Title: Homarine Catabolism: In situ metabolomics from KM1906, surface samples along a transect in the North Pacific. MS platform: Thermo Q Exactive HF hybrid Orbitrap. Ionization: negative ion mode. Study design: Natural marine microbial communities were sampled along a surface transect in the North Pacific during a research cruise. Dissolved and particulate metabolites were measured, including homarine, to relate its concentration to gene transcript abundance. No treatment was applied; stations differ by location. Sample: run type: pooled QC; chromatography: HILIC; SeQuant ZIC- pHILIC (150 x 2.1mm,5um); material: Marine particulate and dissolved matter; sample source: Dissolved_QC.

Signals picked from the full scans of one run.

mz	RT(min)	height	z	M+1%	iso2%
116.034	21.16	7.0e4	-	-	-
87.019	21.16	6.6e4	-	-	-
160.062	21.16	6.1e4	-	-	-
126.030	21.16	4.8e4	-	-	-
147.030	21.16	4.8e4	-	-	-
101.035	21.16	4.5e4	-	-	-
150.067	21.17	2.9e5	-	-	-
214.082	21.17	2.6e5	-	-	-
74.992	21.17	6.7e4	-	-	-
216.922	21.17	4.1e4	-	-	-
205.073	21.19	8.3e4	-	-	-
116.959	21.19	4.9e4	-	-	-
155.046	21.19	4.4e4	-	-	-
220.936	21.19	4.4e4	-	-	-
153.030	21.19	3.6e4	-	-	-
160.909	21.21	8.0e4	-	-	-
212.235	21.22	1.8e5	-	-	-
227.301	21.22	7.0e4	-	-	-
276.932	21.24	4.4e4	-	-	-
398.874	21.24	3.9e4	-	-	-
122.035	21.25	2.9e5	-	-	-
156.908	21.25	2.2e5	1	20	41
168.041	21.25	5.5e4	-	-	-
232.084	21.25	5.4e4	-	-	-
113.060	21.25	4.2e4	-	-	-
222.927	21.25	3.6e4	-	-	-
155.071	21.27	3.4e4	-	-	-
101.060	21.28	3.1e5	-	-	-
61.001	21.28	1.2e5	-	-	-
143.071	21.28	6.2e4	-	-	-
116.034	21.28	4.5e4	-	-	-
85.040	21.30	4.1e4	-	-	-
61.036	21.33	5.5e4	-	-	-
336.900	21.35	5.9e4	-	-	-
132.019	21.36	5.3e4	-	-	-
195.906	21.36	5.3e4	-	-	-
199.170	21.38	6.7e4	-	-	-
93.000	21.38	5.1e4	-	-	-
116.079	21.38	4.4e4	-	-	-
99.044	21.38	3.9e4	-	-	-
147.031	21.38	3.4e4	-	-	-
92.050	21.39	1.9e5	-	-	-
74.993	21.41	6.8e4	-	-	-
211.912	21.43	2.1e5	-	-	-
328.926	21.43	6.0e4	-	-	-
117.091	21.44	6.4e4	-	-	-
184.938	21.44	5.2e4	-	-	-
227.298	21.46	8.7e4	-	-	-
93.017	21.46	5.4e4	-	-	-
158.016	21.46	4.7e4	-	-	-
63.961	21.46	3.5e4	-	-	-
113.060	21.46	3.2e4	-	-	-
152.035	21.47	6.9e4	-	-	-
140.977	21.50	6.8e4	-	-	-
211.913	21.52	2.7e5	-	-	-
100.003	21.52	6.1e4	-	-	-
61.002	21.54	1.8e5	-	-	-
212.240	21.54	1.1e5	-	-	-
246.930	21.55	8.9e4	-	-	-
210.078	21.55	5.9e4	-	-	-
143.107	21.57	2.6e5	-	-	-
216.089	21.60	1.0e5	-	-	-
174.067	21.60	9.9e4	-	-	-
205.073	21.60	7.5e4	-	-	-
155.046	21.60	5.4e4	-	-	-
158.047	21.60	5.2e4	-	-	-
132.019	21.60	5.1e4	-	-	-
142.040	21.60	4.2e4	-	-	-
283.630	21.61	5.5e4	-	-	-
172.007	21.61	4.0e4	-	-	-
199.170	21.64	7.3e4	-	-	-
143.071	21.64	5.9e4	-	-	-
137.054	21.64	3.3e4	-	-	-
76.987	21.66	7.4e4	-	-	-
264.909	21.66	7.0e4	-	-	-
61.036	21.66	6.5e4	-	-	-
116.034	21.66	4.9e4	-	-	-
97.003	21.66	4.5e4	-	-	-
63.961	21.66	4.3e4	-	-	-
256.237	21.68	5.5e4	-	-	-
93.017	21.68	4.8e4	-	-	-
135.035	21.69	5.3e4	-	-	-
158.016	21.69	5.1e4	-	-	-
272.884	21.69	3.9e4	-	-	-
180.958	21.71	9.8e4	-	-	-
202.953	21.71	3.7e4	-	-	-
171.139	21.72	1.0e5	-	-	-
212.132	21.72	9.9e4	-	-	-
140.965	21.72	4.9e4	-	-	-
392.864	21.72	4.4e4	-	-	-
229.935	21.72	3.8e4	-	-	-
212.017	21.77	9.1e4	-	-	-
129.091	21.79	1.7e5	-	-	-
115.014	21.79	6.7e4	-	-	-
111.055	21.80	1.9e5	-	-	-
161.083	21.80	7.5e4	-	-	-
108.039	21.80	6.3e4	-	-	-
128.034	21.80	5.4e4	-	-	-
84.027	21.80	5.1e4	-	-	-
155.036	21.80	4.2e4	-	-	-
169.051	21.82	7.4e4	-	-	-
127.039	21.82	6.0e4	-	-	-
232.084	21.82	5.4e4	-	-	-
110.024	21.83	8.1e4	-	-	-
165.041	21.83	7.3e4	-	-	-
135.067	21.83	5.7e4	-	-	-
256.237	21.83	5.5e4	-	-	-
74.993	21.83	5.3e4	-	-	-
182.057	21.83	5.2e4	-	-	-
184.007	21.85	2.2e5	-	-	-
115.039	21.85	1.5e5	-	-	-
61.009	21.85	6.0e4	-	-	-
117.019	21.85	5.5e4	-	-	-
101.060	21.86	3.0e5	-	-	-
137.035	21.86	2.2e5	-	-	-
158.047	21.86	8.7e4	-	-	-
149.035	21.86	8.5e4	-	-	-
142.040	21.86	8.4e4	-	-	-
185.083	21.86	8.3e4	-	-	-
180.078	21.86	8.0e4	-	-	-
191.094	21.86	7.8e4	-	-	-
200.058	21.86	7.0e4	-	-	-
159.031	21.86	6.7e4	-	-	-
242.105	21.86	6.0e4	-	-	-
158.035	21.86	5.5e4	-	-	-
180.041	21.86	5.3e4	-	-	-
155.046	21.86	4.7e4	-	-	-
62.021	21.86	4.7e4	-	-	-
108.019	21.88	2.6e5	-	-	-
211.912	21.88	2.6e5	-	-	-
212.241	21.88	8.1e4	-	-	-
62.970	21.88	7.9e4	-	-	-
361.877	21.88	7.2e4	-	-	-
206.950	21.88	6.2e4	-	-	-
160.062	21.88	4.5e4	-	-	-
206.163	21.88	3.7e4	-	-	-
99.044	21.88	3.4e4	-	-	-
212.235	21.90	1.6e5	-	-	-
168.041	21.90	5.1e4	-	-	-
93.000	21.90	4.0e4	-	-	-
255.100	21.90	3.7e4	-	-	-
364.874	21.91	5.6e4	-	-	-
95.060	21.91	4.1e4	-	-	-
93.019	21.93	6.4e4	-	-	-
288.887	21.94	4.9e4	-	-	-
